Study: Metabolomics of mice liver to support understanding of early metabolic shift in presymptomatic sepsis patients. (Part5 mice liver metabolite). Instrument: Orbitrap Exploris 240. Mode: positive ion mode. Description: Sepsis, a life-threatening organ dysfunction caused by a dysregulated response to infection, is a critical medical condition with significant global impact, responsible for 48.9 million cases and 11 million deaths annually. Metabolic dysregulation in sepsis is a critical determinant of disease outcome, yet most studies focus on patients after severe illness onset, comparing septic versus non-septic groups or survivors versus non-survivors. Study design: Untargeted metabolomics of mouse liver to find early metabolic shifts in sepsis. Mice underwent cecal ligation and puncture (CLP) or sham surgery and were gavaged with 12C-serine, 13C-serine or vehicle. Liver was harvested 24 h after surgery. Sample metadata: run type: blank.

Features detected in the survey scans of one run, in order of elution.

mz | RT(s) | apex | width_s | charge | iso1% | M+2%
109.101 | 556 | 4.3e5 | 5 | - | - | -
323.200 | 556 | 4.2e5 | 4 | - | - | -
301.218 | 556 | 4.1e5 | 4 | - | - | -
385.293 | 556 | 4.1e5 | 4 | - | - | -
503.205 | 556 | 4.1e5 | 3 | - | - | -
574.449 | 556 | 3.9e5 | 3 | - | - | -
789.314 | 556 | 3.8e5 | 11 | - | - | -
834.039 | 556 | 3.7e5 | 12 | - | - | -
945.576 | 556 | 3.6e5 | 7 | - | - | -
415.209 | 556 | 3.6e5 | 5 | - | - | -
747.090 | 556 | 3.4e5 | 6 | - | - | -
675.701 | 556 | 3.4e5 | 10 | - | - | -
945.375 | 556 | 3.0e5 | 12 | - | - | -
201.185 | 556 | 2.9e5 | 3 | - | - | -
747.879 | 556 | 2.8e5 | 10 | - | - | -
337.216 | 556 | 2.5e5 | 3 | - | - | -
836.796 | 556 | 2.5e5 | 7 | - | - | -
712.129 | 556 | 2.4e5 | 8 | - | - | -
123.117 | 556 | 2.1e5 | 8 | - | - | -
751.715 | 556 | 2.0e5 | 7 | - | - | -
332.261 | 556 | 1.9e5 | 3 | - | - | -
886.601 | 556 | 3.9e5 | 7 | - | - | -
310.238 | 556 | 3.9e5 | 3 | - | - | -
745.457 | 556 | 3.9e5 | 5 | - | - | -
675.462 | 556 | 3.3e5 | 10 | - | - | -
233.190 | 557 | 3.4e5 | 4 | - | - | -
791.089 | 557 | 3.3e5 | 10 | - | - | -
945.310 | 557 | 2.5e5 | 16 | 3 | 100 | -
711.929 | 557 | 2.2e5 | 7 | - | - | -
791.036 | 557 | 2.0e5 | 7 | - | - | -
886.165 | 558 | 3.6e5 | 15 | - | - | -
788.980 | 560 | 1.4e5 | 5 | - | - | -
223.169 | 560 | 9.6e4 | 107 | - | - | -
407.336 | 560 | 1.8e5 | 3 | - | - | -
214.217 | 560 | 1.6e5 | 3 | - | - | -
746.298 | 561 | 1.6e5 | 5 | - | - | -
749.553 | 561 | 1.2e5 | 5 | - | - | -
438.379 | 561 | 1.1e5 | 6 | - | - | -
835.333 | 562 | 1.4e5 | 6 | - | - | -
158.154 | 562 | 8.9e4 | 5 | - | - | -
355.285 | 563 | 1.2e5 | 5 | - | - | -
85.101 | 563 | 9.2e4 | 8 | - | - | -
253.216 | 564 | 2.3e5 | 5 | - | - | -
288.217 | 565 | 2.6e5 | 3 | - | - | -
473.345 | 565 | 2.2e5 | 3 | - | - | -
413.251 | 565 | 1.9e5 | 3 | - | - | -
623.453 | 565 | 1.6e5 | 8 | 2 | 87 | -
741.460 | 565 | 1.6e5 | 7 | 2 | 79 | -
443.241 | 565 | 1.5e5 | 6 | - | - | -
271.190 | 566 | 4.4e5 | 4 | - | - | -
719.445 | 566 | 3.2e5 | 5 | 2 | 86 | -
293.173 | 566 | 2.9e5 | 4 | - | - | -
615.957 | 566 | 1.9e5 | 15 | - | - | -
390.358 | 566 | 1.7e5 | 10 | - | - | -
373.259 | 566 | 1.6e5 | 3 | - | - | -
267.268 | 566 | 1.5e5 | 18 | - | - | -
349.181 | 566 | 1.4e5 | 6 | - | - | -
344.226 | 566 | 3.5e5 | 8 | - | - | -
364.227 | 566 | 2.1e5 | 4 | - | - | -
219.174 | 566 | 9.0e4 | 20 | - | - | -
225.183 | 567 | 9.6e4 | 5 | - | - | -
393.309 | 568 | 2.3e5 | 3 | - | - | -
115.038 | 568 | 1.4e5 | 5 | - | - | -
189.112 | 569 | 8.1e4 | 5 | - | - | -
237.221 | 570 | 7.8e4 | 6 | - | - | -
115.039 | 570 | 1.5e5 | 4 | - | - | -
704.516 | 570 | 1.3e5 | 3 | - | - | -
491.308 | 570 | 1.0e5 | 14 | - | - | -
123.055 | 570 | 8.8e4 | 6 | - | - | -
601.440 | 571 | 2.0e5 | 11 | 2 | 53 | -
660.490 | 571 | 1.6e5 | 3 | - | - | -
115.075 | 571 | 1.1e5 | 19 | - | - | -
197.154 | 571 | 9.0e4 | 9 | - | - | -
616.462 | 571 | 2.6e5 | 5 | - | - | -
615.456 | 571 | 2.5e5 | 22 | - | - | -
513.321 | 571 | 1.1e5 | 11 | - | - | -
572.437 | 572 | 2.9e5 | 3 | - | - | -
269.209 | 572 | 2.6e5 | 5 | - | - | -
273.097 | 572 | 1.4e5 | 3 | - | - | -
557.348 | 572 | 9.8e4 | 7 | - | - | -
96.044 | 572 | 8.3e4 | 7 | - | - | -
86.060 | 572 | 7.9e4 | 10 | - | - | -
249.206 | 572 | 7.5e4 | 5 | - | - | -
280.225 | 573 | 2.9e5 | 5 | - | - | -
264.253 | 573 | 2.5e5 | 3 | - | - | -
361.222 | 573 | 2.2e5 | 5 | - | - | -
434.276 | 573 | 1.6e5 | 4 | - | - | -
441.188 | 573 | 1.3e5 | 3 | - | - | -
298.311 | 573 | 9.4e4 | 3 | - | - | -
484.384 | 573 | 2.3e5 | 4 | - | - | -
528.411 | 573 | 2.2e5 | 4 | - | - | -
579.928 | 573 | 1.1e5 | 7 | - | - | -
149.961 | 573 | 8.1e4 | 16 | - | - | -
308.279 | 574 | 4.1e5 | 4 | - | - | -
440.358 | 574 | 2.6e5 | 3 | - | - | -
408.253 | 574 | 1.7e5 | 8 | - | - | -
115.038 | 574 | 1.5e5 | 3 | - | - | -
189.978 | 574 | 1.1e5 | 15 | - | - | -
151.112 | 574 | 8.9e4 | 9 | - | - | -
150.027 | 574 | 7.7e4 | 14 | - | - | -
